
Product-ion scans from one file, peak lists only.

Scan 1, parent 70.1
strong at m/z 70.1.
medium at m/z 53.6,53.0.
weak at m/z 54.4,51.0,50.5.

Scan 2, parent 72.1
strong at m/z 72.1,58.5,56.1,54.7,54.0,51.8.

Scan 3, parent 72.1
strong at m/z 72.1,56.1.
medium at m/z 63.8,59.9.

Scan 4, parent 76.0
strong at m/z 73.8,60.3,53.2.

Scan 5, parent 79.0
strong at m/z 64.0.
medium at m/z 60.0.
weak at m/z 79.0,63.0,61.0,53.6.

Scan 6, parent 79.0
strong at m/z 64.0.
medium at m/z 60.0.
weak at m/z 63.0,59.1.
